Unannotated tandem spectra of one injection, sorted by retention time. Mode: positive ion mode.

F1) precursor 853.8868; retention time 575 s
494.5614 (999), 495.5652 (493), 348.2892 (72), 583.8778 (60), 556.4191 (49), 292.9598 (48), 492.3734 (46), 154.0739 (45), 251.1744 (43), 408.8924 (43), 634.8626 (42), 651.8557 (41), 851.7084 (41), 175.1069 (40), 486.6662 (40), 496.5764 (40), 499.2696 (40), 775.2500 (39)

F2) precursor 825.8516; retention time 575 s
466.5316 (999), 467.5343 (273), 468.5396 (164), 226.9494 (94), 430.9027 (94), 361.2110 (69), 470.3309 (62), 304.1469 (60), 362.9323 (58), 252.8586 (54), 287.2644 (53), 515.2415 (53), 823.6145 (53), 187.0156 (52), 442.3021 (52), 634.9228 (52), 158.9609 (50), 467.2608 (50)

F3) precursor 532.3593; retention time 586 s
532.3550 (999), 530.3542 (89), 529.3948 (81), 182.1596 (80), 341.3458 (78), 226.9499 (73), 329.2460 (70), 529.8861 (70), 308.8068 (67), 473.2292 (65), 235.1344 (64), 466.3225 (62), 530.5234 (62), 235.1955 (59), 367.3224 (59), 521.8701 (57), 290.1808 (56), 364.3058 (56)

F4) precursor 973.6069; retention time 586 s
629.2730 (999), 630.2794 (435), 631.2828 (176), 362.9253 (175), 226.9470 (143), 494.5685 (107), 702.8594 (96), 838.8290 (86), 770.8518 (79), 430.9126 (75), 301.1770 (65), 558.2115 (63), 783.7832 (63), 565.1269 (60), 629.2006 (60), 771.8373 (60), 495.5737 (56), 294.9398 (51)

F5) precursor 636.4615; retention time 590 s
636.4581 (999), 559.2702 (542), 362.9242 (447), 619.2896 (395), 430.9085 (359), 380.2566 (353), 226.9518 (277), 560.2767 (191), 158.9609 (180), 633.1498 (144), 633.4210 (124), 620.2910 (119), 381.2557 (106), 634.4465 (101), 587.2640 (97), 268.9620 (89), 357.1124 (89), 459.2143 (82)

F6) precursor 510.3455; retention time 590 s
510.3439 (999), 508.5813 (533), 221.1565 (81), 373.2078 (77), 324.3385 (75), 507.8206 (69), 258.2594 (67), 414.8281 (66), 499.8608 (66), 508.3676 (66), 232.1288 (64), 416.7722 (64), 287.7990 (63), 308.1533 (63), 254.1432 (61), 306.8897 (61), 491.4310 (61), 222.8707 (58)

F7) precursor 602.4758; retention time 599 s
602.4739 (999), 346.2674 (235), 547.2769 (94), 600.3727 (61), 459.2155 (56), 598.8995 (55), 362.9212 (53), 226.9472 (50), 347.2738 (50), 233.1943 (38), 289.2187 (38), 498.9001 (38), 569.8732 (33), 145.0616 (32), 490.2684 (31), 461.2360 (31), 158.9647 (30), 473.9527 (30)

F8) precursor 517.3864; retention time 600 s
517.3806 (999), 515.3574 (267), 226.9508 (194), 381.2993 (168), 158.9622 (83), 180.1021 (80), 207.1390 (73), 486.8299 (73), 380.9175 (71), 109.0635 (68), 242.9162 (68), 280.1978 (68), 166.0768 (66), 499.3687 (66), 243.9348 (65), 425.5082 (63), 237.0241 (61), 515.5292 (61)

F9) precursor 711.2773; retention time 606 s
643.2856 (999), 644.2863 (365), 665.2647 (263), 683.2744 (166), 226.9489 (128), 645.2966 (107), 666.2772 (98), 660.2872 (97), 447.9075 (87), 642.9669 (87), 602.9949 (82), 633.2510 (82), 158.9642 (78), 667.2767 (78), 673.4556 (77), 649.4686 (73), 602.9558 (72), 564.2348 (70)

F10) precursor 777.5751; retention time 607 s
643.2833 (999), 644.2954 (345), 645.2901 (186), 226.9518 (116), 669.9736 (97), 702.8765 (95), 541.8107 (88), 388.8545 (84), 305.1855 (82), 309.2145 (82), 566.8790 (82), 464.3065 (80), 711.2587 (80), 641.4032 (78), 703.8372 (78), 315.1790 (76), 683.2638 (76), 634.4105 (73)

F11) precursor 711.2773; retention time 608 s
643.2872 (999), 665.2761 (318), 644.2880 (295), 645.2885 (119), 158.9644 (85), 633.2737 (66), 207.1986 (63), 442.8672 (59), 447.9121 (59), 693.4213 (58), 641.8173 (54), 406.2242 (52), 634.9026 (52), 666.2695 (52), 583.2382 (51), 643.1038 (49), 414.2587 (47), 362.9152 (45)

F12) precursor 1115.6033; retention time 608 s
643.2852 (999), 644.2875 (549), 621.3029 (532), 622.3016 (271), 645.2884 (173), 847.0096 (154), 226.9493 (144), 697.2580 (115), 643.9167 (97), 158.9674 (92), 901.7925 (92), 994.7388 (92), 621.4336 (84), 492.9034 (82), 645.3620 (82), 712.2679 (82), 908.7874 (82), 683.2957 (80)

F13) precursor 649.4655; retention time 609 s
649.4635 (999), 647.4321 (210), 347.2540 (172), 646.2875 (156), 226.9493 (138), 348.1823 (96), 442.8745 (92), 293.1748 (86), 603.4222 (84), 264.1711 (79), 613.0034 (76), 560.2764 (73), 280.0941 (70), 633.3275 (70), 180.1167 (67), 466.2396 (66), 175.0729 (64), 342.0255 (64)

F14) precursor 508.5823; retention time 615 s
508.5798 (999), 306.7534 (117), 284.3278 (100), 306.8902 (98), 465.2484 (92), 228.1098 (84), 495.6887 (82), 505.3023 (80), 221.1177 (78), 492.5076 (78), 184.8842 (74), 506.3795 (74), 270.2722 (70), 284.2943 (68), 494.4044 (68), 294.9507 (66), 498.9102 (62), 226.9545 (60)

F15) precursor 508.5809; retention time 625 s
508.5796 (999), 318.7955 (111), 226.9499 (99), 487.8239 (97), 492.5480 (94), 225.1915 (92), 266.2108 (89), 394.9208 (89), 449.1537 (87), 217.1991 (85), 499.3698 (85), 238.9129 (83), 125.0951 (82), 236.9971 (80), 257.3071 (76), 505.3561 (76), 187.0654 (75), 250.8697 (75)

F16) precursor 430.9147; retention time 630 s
226.9503 (999), 429.3712 (720), 227.9536 (135), 158.9658 (129), 175.1133 (60), 145.0995 (57), 311.2891 (55), 252.8736 (53), 374.3109 (53), 362.9206 (52), 429.3131 (47), 135.1125 (45), 197.1332 (43), 411.3463 (42), 91.0513 (41), 273.2510 (40), 327.3015 (40), 157.1105 (39)

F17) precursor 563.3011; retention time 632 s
563.2969 (999), 226.9499 (305), 158.9611 (238), 362.9242 (215), 561.2883 (140), 561.3898 (130), 535.2926 (122), 430.9073 (115), 536.3090 (115), 447.2147 (93), 294.9312 (77), 462.2305 (74), 433.1943 (71), 461.2440 (69), 561.5433 (69), 275.1024 (62), 434.2416 (62), 534.2640 (62)

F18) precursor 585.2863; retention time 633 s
585.2827 (999), 158.9636 (153), 242.9189 (109), 379.9268 (85), 224.1225 (82), 226.9482 (78), 228.9516 (76), 308.8862 (76), 246.8653 (73), 361.2410 (73), 252.8745 (70), 283.1268 (68), 389.1732 (66), 582.8975 (63), 343.2193 (57), 362.9266 (45)

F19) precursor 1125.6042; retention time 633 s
563.2980 (999), 564.3034 (497), 562.2875 (183), 565.3065 (141), 226.9506 (90), 466.5353 (69), 362.9282 (66), 635.3479 (63), 534.3138 (54), 226.9764 (52), 578.2885 (50), 585.2817 (50), 158.9846 (49), 566.3212 (48), 565.1771 (46), 940.7946 (44), 508.8462 (43), 567.8964 (43)

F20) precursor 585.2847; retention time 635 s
585.2833 (999), 174.9365 (117), 192.1466 (109), 158.9601 (105), 226.9512 (102), 284.8788 (96), 397.2658 (92), 583.3322 (92), 184.8884 (86), 447.9039 (86), 568.1547 (86), 582.3759 (79), 554.8779 (77), 213.1175 (75), 444.8528 (75)

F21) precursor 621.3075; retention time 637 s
621.3062 (999), 362.9211 (191), 561.2880 (187), 461.2276 (169), 460.2151 (162), 618.4592 (151), 226.9478 (142), 488.8707 (140), 430.9016 (131), 562.2849 (129), 340.3815 (120), 486.4289 (113), 533.2740 (98), 543.2484 (98), 606.4461 (98), 456.8232 (96), 459.2419 (96), 459.2034 (93)

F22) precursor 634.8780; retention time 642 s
226.9501 (999), 362.9246 (691), 430.9132 (684), 158.9634 (418), 563.2946 (194), 227.9595 (172), 498.9052 (163), 561.2928 (130), 562.2831 (128), 363.9280 (123), 499.9092 (119), 534.2647 (117), 294.9743 (114), 634.8723 (114), 535.2866 (112), 252.9228 (106), 461.2343 (99), 447.2190 (95)

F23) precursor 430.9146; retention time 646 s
226.9507 (999), 158.9634 (259), 294.9425 (123), 429.3761 (113), 214.8004 (93), 295.0260 (92), 264.1688 (80), 90.9756 (75), 295.0875 (75), 429.3219 (67), 320.8602 (62), 428.3922 (62), 428.3012 (59), 254.8645 (57), 159.9655 (56), 227.9518 (46), 362.9236 (46)

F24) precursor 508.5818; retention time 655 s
508.5799 (999), 184.8920 (69), 188.8766 (66), 306.8908 (66), 442.2890 (65), 378.7946 (61), 243.2974 (60), 279.1086 (58), 441.3003 (55), 279.1929 (54), 312.1620 (54), 376.9027 (54), 172.1120 (50), 366.3893 (46), 254.2785 (45), 381.7950 (44), 270.3116 (40), 506.5641 (39)

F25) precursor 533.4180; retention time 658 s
533.4169 (999), 226.9516 (203), 530.5378 (122), 279.1932 (106), 158.9648 (86), 318.7978 (83), 430.9218 (78), 362.9291 (68), 274.8308 (63), 492.9021 (61), 531.5240 (54), 262.8995 (53), 486.9286 (52), 465.7814 (51), 531.3843 (51), 271.3184 (49), 501.2140 (49), 253.1674 (47)

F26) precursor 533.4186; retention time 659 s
533.4175 (999), 226.9499 (110), 279.1987 (65), 264.9265 (57), 158.9608 (56), 162.9412 (54), 531.5798 (51), 531.4997 (47), 156.0973 (44), 470.0830 (40), 302.8516 (39), 531.3692 (39), 329.8861 (38), 465.2278 (38), 318.8917 (36), 280.1852 (34), 362.9248 (34), 406.8123 (34)

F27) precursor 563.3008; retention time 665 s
226.9492 (999), 158.9612 (521), 362.9229 (450), 430.9122 (380), 563.2952 (368), 294.9411 (171), 498.8910 (152), 561.4758 (133), 560.5184 (127), 516.5971 (114), 560.4275 (99), 447.2800 (95), 447.2085 (93), 561.3779 (93), 276.1996 (91), 249.1279 (89), 271.8899 (89), 282.3180 (89)

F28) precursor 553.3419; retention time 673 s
497.2798 (999), 498.2859 (421), 499.2861 (150), 441.2188 (146), 515.2962 (125), 550.6271 (75), 226.9490 (74), 228.8379 (52), 443.6652 (50), 158.9650 (48), 482.3000 (48), 317.9251 (46), 454.4925 (46), 256.2925 (45), 442.2207 (45), 497.7027 (45), 132.9851 (42), 551.6259 (41)

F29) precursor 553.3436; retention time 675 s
497.2781 (999), 498.2808 (347), 441.2176 (130), 499.2852 (96), 550.6118 (26), 212.2664 (26), 551.3782 (26), 442.2227 (25), 283.1639 (24), 496.4593 (24), 279.2289 (23), 394.4808 (23), 497.2135 (23), 235.0499 (23), 551.6498 (23), 284.3072 (22), 506.5103 (22), 332.9504 (20)

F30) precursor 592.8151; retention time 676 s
497.2776 (999), 498.2793 (438), 553.3380 (264), 441.2161 (260), 554.3449 (205), 589.4189 (142), 184.8903 (105), 320.8593 (104), 590.4128 (97), 590.3124 (91), 252.8736 (89), 500.7971 (84), 313.3382 (81), 506.2460 (80), 589.5728 (72), 555.8483 (70), 457.8586 (69), 183.0091 (67)

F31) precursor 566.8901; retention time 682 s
362.9220 (999), 226.9486 (930), 158.9614 (629), 430.9157 (358), 363.9231 (276), 294.9381 (274), 256.2885 (121), 432.9109 (104), 279.2019 (102), 227.9491 (96), 545.3525 (86), 364.9293 (84), 533.8400 (84), 563.3146 (84), 297.3369 (82), 431.8992 (82), 214.1349 (80), 492.8464 (78)

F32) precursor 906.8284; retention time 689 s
226.9500 (999), 634.8724 (374), 362.9222 (348), 158.9637 (186), 294.9437 (183), 498.8939 (178), 770.8494 (144), 265.9603 (142), 430.9153 (141), 702.8680 (138), 227.9561 (136), 576.2702 (130), 566.8879 (128), 494.5526 (117), 904.5620 (117), 402.3784 (104), 575.2638 (99), 576.3196 (97)

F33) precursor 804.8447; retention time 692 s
226.9497 (999), 498.9085 (300), 362.9249 (283), 430.9169 (218), 158.9637 (183), 634.8740 (183), 294.9372 (163), 566.8876 (128), 508.5642 (104), 561.1348 (104), 471.2864 (102), 760.7394 (100), 394.8922 (96), 757.5806 (91), 404.3419 (89), 666.8000 (89), 736.2196 (89), 146.1134 (87)

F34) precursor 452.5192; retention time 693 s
452.5164 (999), 381.2885 (74), 450.3667 (49), 261.0267 (45), 227.9589 (45), 200.2051 (43), 382.3067 (41), 404.2853 (40), 450.2568 (40), 216.9226 (39), 372.8243 (39), 217.0810 (36), 226.9421 (36), 413.2875 (36), 383.3019 (35), 135.0470 (34), 228.2703 (34), 156.1464 (33)

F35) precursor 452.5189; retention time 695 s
452.5205 (999), 261.0201 (102), 381.2939 (101), 450.2438 (82), 226.9486 (51), 450.4212 (49), 449.2074 (48), 296.3292 (46), 198.1799 (45), 256.2971 (45), 385.0307 (45), 172.1071 (44), 383.0024 (44), 419.2617 (43), 216.9225 (42), 264.1390 (42), 353.8092 (42), 450.1866 (42)

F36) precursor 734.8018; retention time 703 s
226.9499 (999), 430.9111 (520), 362.9233 (216), 431.9173 (135), 494.5600 (124), 292.8642 (106), 634.8819 (104), 350.2567 (91), 294.9320 (89), 336.9273 (89), 258.2771 (87), 522.5933 (85), 449.8897 (83), 619.2718 (83), 636.8798 (83), 390.3122 (79), 430.8362 (79), 158.9633 (77)

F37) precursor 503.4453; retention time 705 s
503.4381 (999), 226.9497 (129), 228.9541 (100), 501.3324 (89), 160.9654 (84), 500.5144 (82), 151.0913 (80), 155.0659 (73), 367.1090 (72), 466.3198 (72), 500.4078 (68), 144.9265 (66), 232.9225 (66), 184.8887 (65), 220.9923 (65), 370.1585 (65), 279.2711 (63), 322.8684 (61)

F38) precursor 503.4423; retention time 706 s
503.4423 (999), 396.8446 (71), 135.0541 (66), 301.1649 (62), 424.3101 (53), 456.8500 (53), 501.8135 (52), 500.5213 (50), 501.3900 (50), 184.8820 (47), 240.2248 (47), 361.1892 (46), 433.2372 (44), 252.8766 (43), 501.3426 (43), 158.9641 (42), 302.1727 (41), 465.1527 (38)

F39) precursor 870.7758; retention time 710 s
226.9496 (999), 362.9234 (392), 566.8920 (352), 498.9158 (272), 634.8721 (184), 430.9151 (166), 567.9107 (151), 702.8673 (142), 364.9926 (106), 294.9402 (102), 828.7927 (102), 449.2573 (100), 789.7545 (97), 431.9089 (95), 868.7054 (93), 326.8693 (91), 421.2236 (91), 466.0331 (91)

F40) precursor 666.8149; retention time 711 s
226.9498 (999), 158.9639 (377), 430.9126 (365), 362.9231 (251), 498.8999 (146), 311.2876 (118), 663.4619 (109), 566.8823 (105), 159.9651 (103), 176.1387 (95), 283.2545 (95), 599.4734 (93), 200.9468 (89), 487.4317 (89), 643.4235 (89), 664.1157 (89), 524.6010 (87), 664.4382 (85)

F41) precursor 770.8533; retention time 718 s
226.9500 (999), 430.9127 (444), 498.9005 (435), 566.8850 (380), 158.9635 (298), 362.9255 (199), 634.8821 (147), 702.8559 (120), 227.9510 (110), 401.9597 (87), 500.8983 (85), 293.1374 (82), 195.0052 (77), 293.9865 (69), 492.4492 (69), 498.9590 (69), 363.9198 (68), 456.8601 (66)

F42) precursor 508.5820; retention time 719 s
508.5785 (999), 506.4383 (49), 256.2987 (48), 506.5586 (45), 301.1762 (40), 439.2229 (39), 490.5296 (39), 506.5171 (39), 218.9295 (37), 270.3099 (37), 300.9759 (36), 183.2029 (35), 254.2788 (35), 498.8834 (32), 325.8231 (31), 307.9217 (30), 371.1675 (30), 431.9202 (30)

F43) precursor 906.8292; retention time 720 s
226.9497 (999), 702.8561 (477), 634.8700 (451), 770.8466 (432), 362.9211 (387), 498.8994 (349), 430.9162 (332), 566.8856 (283), 294.9373 (281), 904.5579 (196), 158.9610 (179), 364.9211 (171), 903.5621 (169), 838.8320 (157), 582.2726 (131), 504.2552 (112), 494.5620 (110), 235.1305 (108)

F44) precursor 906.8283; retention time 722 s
226.9494 (999), 362.9232 (789), 634.8733 (487), 430.9114 (389), 498.9007 (318), 903.5681 (298), 702.8633 (225), 904.5702 (225), 566.8879 (206), 538.2551 (196), 494.5634 (160), 565.2469 (156), 158.9622 (152), 770.8580 (152), 838.8182 (150), 625.2578 (121), 494.2871 (102), 539.9236 (98)

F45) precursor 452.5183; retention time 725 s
452.5152 (999), 226.9476 (77), 382.2954 (73), 403.2772 (49), 381.2923 (44), 141.1609 (41), 226.2491 (40), 450.4898 (40), 259.0201 (38), 276.9250 (36), 158.9607 (35), 449.4757 (34), 362.9308 (29)

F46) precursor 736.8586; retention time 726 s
226.9490 (999), 430.9168 (425), 158.9626 (228), 494.5679 (202), 734.5280 (139), 498.8972 (137), 634.8666 (132), 734.5706 (112), 702.8606 (108), 733.4803 (108), 566.8766 (107), 732.8132 (99), 289.2075 (92), 712.1691 (89), 495.5631 (85), 227.9528 (83), 242.9188 (83), 437.8803 (80)

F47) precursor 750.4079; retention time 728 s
709.3831 (999), 710.3845 (361), 711.3831 (356), 226.9512 (174), 158.9640 (147), 712.3885 (145), 362.9214 (112), 747.8570 (107), 430.9109 (102), 494.5647 (99), 448.9227 (89), 746.8447 (85), 202.2222 (84), 702.8638 (80), 713.5236 (79), 200.9674 (77), 492.5535 (77), 160.9618 (75)

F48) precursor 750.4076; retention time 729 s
709.3793 (999), 710.3829 (574), 711.3813 (331), 712.3751 (289), 226.9502 (215), 746.8374 (209), 747.8442 (165), 381.2925 (131), 750.3986 (131), 158.9638 (116), 694.3531 (104), 713.3855 (104), 494.5652 (86), 498.9019 (86), 693.3431 (82), 298.9147 (79), 437.4730 (79), 746.9841 (77)

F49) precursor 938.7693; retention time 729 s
226.9498 (999), 294.9395 (251), 430.9131 (232), 634.8788 (152), 770.8961 (150), 770.8502 (144), 935.7476 (132), 362.9247 (123), 566.8926 (121), 598.8690 (111), 488.8107 (101), 872.2504 (101), 353.1655 (97), 705.5197 (92), 523.6301 (88), 734.2926 (88), 833.8267 (88), 142.9379 (86)

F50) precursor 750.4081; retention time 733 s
709.3809 (999), 710.3855 (539), 711.3817 (470), 712.3843 (238), 226.9508 (48), 713.3827 (37), 695.3455 (32), 748.5745 (30), 750.4117 (30), 747.8578 (23), 693.3538 (23), 494.5593 (21), 158.9632 (20)

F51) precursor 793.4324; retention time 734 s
537.2254 (999), 515.2433 (494), 538.2308 (337), 487.2585 (165), 516.2520 (161), 539.2439 (142), 226.9476 (105), 347.2595 (105), 320.8586 (97), 412.3717 (92), 433.8024 (92), 711.3911 (91), 430.9138 (89), 292.9446 (79), 519.4777 (79), 791.3538 (79), 612.9523 (77), 174.9290 (76)

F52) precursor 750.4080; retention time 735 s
709.3845 (999), 711.3828 (554), 710.3875 (468), 712.3870 (225), 226.9520 (47), 713.3875 (45), 693.3555 (39), 694.3568 (35), 750.4023 (34), 685.4330 (27), 686.4377 (24), 430.9178 (21), 695.3474 (20)

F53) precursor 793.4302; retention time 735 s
537.2302 (999), 515.2460 (693), 538.2320 (549), 516.2491 (394), 226.9512 (266), 709.3875 (198), 793.4359 (178), 539.2297 (158), 711.3933 (138), 424.2518 (122), 660.9903 (122), 540.2500 (120), 388.8471 (108), 158.9675 (106), 509.2551 (104), 336.9821 (98), 389.9036 (94), 216.9262 (92)

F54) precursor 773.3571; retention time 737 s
226.9500 (999), 498.8987 (362), 430.9141 (287), 473.0705 (287), 773.3546 (250), 362.9245 (182), 158.9618 (160), 566.8932 (149), 417.0109 (140), 294.9386 (136), 771.4570 (127), 515.2491 (110), 227.9552 (104), 431.9139 (95), 108.0805 (94), 344.9117 (91), 634.8793 (90), 345.1657 (87)

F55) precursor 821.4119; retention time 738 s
685.4356 (999), 686.4406 (972), 226.9519 (147), 161.1019 (142), 687.4447 (125), 157.1036 (104), 488.3421 (99), 821.4023 (97), 158.0878 (96), 158.9623 (96), 317.1872 (92), 162.1325 (83), 362.9214 (79), 160.1088 (78), 533.1840 (74), 209.2011 (73), 163.0004 (71), 648.8781 (71)

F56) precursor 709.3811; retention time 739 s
495.2630 (999), 663.4510 (578), 551.3248 (564), 439.1997 (388), 664.4579 (376), 496.2643 (283), 709.3830 (275), 552.3327 (247), 226.9504 (237), 707.1258 (200), 705.4291 (190), 553.3290 (188), 607.3922 (180), 665.4613 (176), 608.3912 (150), 705.5033 (135), 403.8696 (125), 707.5829 (107)

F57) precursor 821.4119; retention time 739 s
685.4323 (999), 686.4373 (449), 687.4359 (195), 226.9508 (185), 494.5630 (85), 430.9074 (79), 498.9026 (79), 163.1210 (75), 157.0791 (65), 447.9215 (61), 819.5198 (60), 161.1132 (57), 571.8075 (57), 162.1260 (50), 447.8882 (49), 156.1366 (47), 157.1655 (47), 688.3992 (47)

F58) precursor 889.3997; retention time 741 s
226.9495 (999), 158.9643 (221), 685.4339 (176), 362.9241 (164), 838.8268 (140), 430.9076 (134), 686.4359 (106), 663.4421 (100), 229.1412 (91), 366.8969 (87), 463.2010 (85), 549.2448 (85), 634.8875 (83), 225.1933 (81), 164.8576 (77), 457.8490 (77), 294.7441 (76), 885.7327 (76)

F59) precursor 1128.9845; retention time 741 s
466.5304 (999), 467.5353 (388), 226.9520 (121), 362.9227 (120), 838.8442 (107), 468.5107 (96), 932.8010 (96), 787.8362 (93), 556.8557 (77), 1036.7947 (74), 472.3660 (71), 592.8624 (66), 447.9012 (64), 518.9753 (64), 223.1341 (63), 158.9618 (60), 607.3779 (60), 1096.2593 (60)

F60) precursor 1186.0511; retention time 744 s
522.5944 (999), 523.5995 (439), 226.9500 (287), 158.9613 (117), 362.9215 (110), 520.5779 (110), 685.4273 (104), 1186.0505 (97), 227.9505 (94), 294.9366 (85), 1015.3063 (83), 745.8268 (81), 689.4461 (80), 283.0338 (73), 288.8734 (72), 1124.0367 (72), 1154.2598 (70), 524.2595 (69)

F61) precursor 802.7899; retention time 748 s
226.9513 (999), 430.9154 (543), 146.1149 (421), 566.8871 (366), 362.9281 (317), 158.9614 (233), 498.9016 (222), 227.9540 (173), 136.1096 (148), 634.8701 (145), 137.1106 (139), 702.8680 (139), 140.1089 (120), 294.9428 (109), 362.9894 (107), 499.9193 (96), 567.9041 (94), 503.3501 (90)

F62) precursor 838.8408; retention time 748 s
226.9497 (999), 566.8904 (286), 430.9131 (243), 362.9252 (150), 158.9656 (138), 702.8580 (122), 634.8787 (110), 498.8946 (83), 770.8442 (83), 227.9529 (56), 771.8572 (45), 174.1292 (41), 175.1200 (35), 628.5669 (35), 688.3757 (35), 159.0905 (34), 243.0873 (34), 179.1633 (33)

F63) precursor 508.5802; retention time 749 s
508.5796 (999), 226.9463 (134), 256.2587 (103), 158.9618 (89), 270.3129 (62), 294.9450 (60), 443.1583 (57), 263.1376 (55), 282.3078 (52), 257.2596 (51), 284.2822 (49), 336.8048 (48), 371.1571 (48), 309.0482 (45), 283.3187 (43), 440.1465 (43), 327.3456 (42), 506.5897 (42)

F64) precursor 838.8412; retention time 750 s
226.9494 (999), 566.8834 (380), 702.8550 (213), 634.8740 (181), 294.9358 (149), 430.9102 (149), 362.9236 (128), 158.9631 (116), 770.8395 (87), 703.8628 (73), 431.9117 (58), 772.8575 (56), 294.9855 (51), 492.8460 (47), 434.9072 (46), 498.8946 (46), 352.8992 (41), 804.8381 (41)

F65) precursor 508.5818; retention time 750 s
508.5758 (999), 284.2877 (158), 256.2620 (132), 226.9510 (87), 249.1847 (80), 170.9701 (68), 442.8631 (66), 386.0967 (65), 506.5988 (65), 269.2480 (62), 506.5616 (62), 144.8620 (59), 216.9136 (59), 362.9262 (59), 493.1465 (59), 506.3144 (58), 256.3017 (56), 430.9322 (55)

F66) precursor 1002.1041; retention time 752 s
494.5646 (999), 495.5661 (293), 226.9518 (230), 430.9189 (175), 158.9620 (78), 294.9392 (78), 702.8760 (72), 566.8834 (71), 362.9223 (59), 524.8215 (59), 685.4255 (57), 902.3419 (47), 660.8020 (46), 456.8361 (45), 498.9042 (45), 932.8127 (45), 756.6741 (44), 226.9934 (43)

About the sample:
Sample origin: Cyanobacteria
Acquired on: maXis
Preparation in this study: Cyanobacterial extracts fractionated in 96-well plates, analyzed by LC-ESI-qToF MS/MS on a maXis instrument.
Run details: method: LC-ESI-qToF MS/MS, maXis
Data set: Cyanobacteria
